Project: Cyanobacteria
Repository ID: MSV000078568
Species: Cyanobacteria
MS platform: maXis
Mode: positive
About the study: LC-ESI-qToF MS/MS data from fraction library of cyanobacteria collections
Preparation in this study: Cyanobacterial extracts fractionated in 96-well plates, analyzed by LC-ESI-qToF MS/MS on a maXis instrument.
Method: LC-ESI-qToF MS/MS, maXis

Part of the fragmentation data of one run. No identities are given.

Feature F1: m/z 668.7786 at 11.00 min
151.037 122
158.964 185
226.953 143
264.265 132
268.197 118
282.281 275
300.288 164
311.293 254
312.287 101
430.911 147
431.921 99
450.218 99
502.985 116
508.439 215
509.437 132
526.448 999
527.452 593
528.451 214
597.218 105
624.350 101
650.567 208
666.942 118

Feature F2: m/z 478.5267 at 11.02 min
101.088 154
127.141 161
141.164 346
149.020 304
161.016 175
167.033 280
196.814 164
197.076 171
237.019 140
275.161 277
287.333 154
289.176 137
291.187 185
293.182 168
307.185 150
356.185 144
410.264 157
433.327 547
441.295 999
475.466 246
475.501 150
476.460 150

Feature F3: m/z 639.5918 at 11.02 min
158.993 684
174.938 616
205.086 643
211.119 643
265.958 848
267.955 630
284.269 643
311.159 602
313.283 602
359.222 684
370.873 698
430.913 999
436.964 698
455.313 616
504.615 684
543.970 630
572.697 876
573.345 698
575.419 616
609.495 657
636.456 903
637.401 931

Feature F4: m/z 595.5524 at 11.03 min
167.086 595
184.888 638
236.125 542
269.303 489
294.936 489
324.929 670
330.827 595
341.184 457
456.314 638
467.237 468
492.567 478
508.547 489
509.265 904
521.319 542
523.602 457
525.281 850
527.283 627
534.604 468
563.837 649
592.623 999
593.352 521
593.515 733

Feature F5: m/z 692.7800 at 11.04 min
121.132 460
158.969 460
171.065 398
216.922 407
226.949 743
257.100 999
258.280 451
259.115 469
261.162 354
311.291 610
352.802 389
369.208 398
385.275 398
456.317 460
460.923 451
556.857 398
593.272 363
645.469 363
689.448 601
689.516 504
690.538 513
690.784 575

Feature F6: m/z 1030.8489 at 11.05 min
137.057 218
159.963 237
226.949 428
280.144 999
281.144 846
287.127 251
347.178 265
362.935 321
366.179 725
382.211 256
388.840 223
399.081 223
401.928 237
441.300 274
542.280 335
543.292 237
681.525 251
693.414 251
823.628 232
867.233 260
885.675 232
1013.523 242

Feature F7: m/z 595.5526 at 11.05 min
142.941 999
173.085 625
211.205 516
217.127 670
226.952 505
252.877 571
268.307 560
362.921 670
430.903 505
431.917 604
450.306 614
456.309 692
456.829 516
512.327 571
525.283 538
527.342 571
539.612 538
555.965 527
558.323 593
575.481 516
586.299 614
593.351 768

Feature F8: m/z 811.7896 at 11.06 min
185.042 675
199.056 373
201.036 232
301.088 999
315.105 226
373.109 964
385.182 657
415.157 255
429.171 264
457.200 432
461.358 412
471.213 238
497.307 849
498.312 280
513.263 267
569.329 940
570.335 353
597.364 299
611.377 230
639.407 431
682.423 232
793.541 382

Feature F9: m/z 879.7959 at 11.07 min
299.071 134
319.259 130
341.204 135
373.112 199
377.266 146
385.187 249
416.152 120
455.315 174
457.207 137
461.359 130
484.323 477
537.302 198
538.312 189
555.311 122
569.333 268
611.375 115
793.542 155
811.551 999
812.558 460
833.533 308
834.533 290
877.499 131

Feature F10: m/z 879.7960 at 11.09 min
185.043 179
201.034 151
226.952 203
227.057 152
259.080 174
299.073 319
385.180 346
441.302 167
455.315 230
461.353 219
484.321 380
497.306 246
537.303 179
555.315 215
569.332 249
583.352 152
750.520 176
811.556 999
812.561 552
813.563 283
833.538 473
834.537 255

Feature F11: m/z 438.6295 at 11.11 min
121.064 651
150.026 608
171.000 622
172.121 695
184.887 550
187.225 709
214.254 666
215.112 622
243.237 666
243.288 564
270.302 738
279.020 535
305.152 535
371.164 999
372.166 796
381.210 550
392.388 651
402.247 564
418.697 564
422.896 637
428.063 637
435.268 579

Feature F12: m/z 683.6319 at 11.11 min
107.965 600
140.045 487
153.051 487
226.951 674
271.148 724
282.276 999
347.156 512
369.223 612
371.214 524
379.738 537
410.957 537
419.218 500
430.921 637
519.413 637
547.842 687
578.391 600
614.905 512
616.479 537
639.544 612
657.128 562
681.396 512
681.503 512
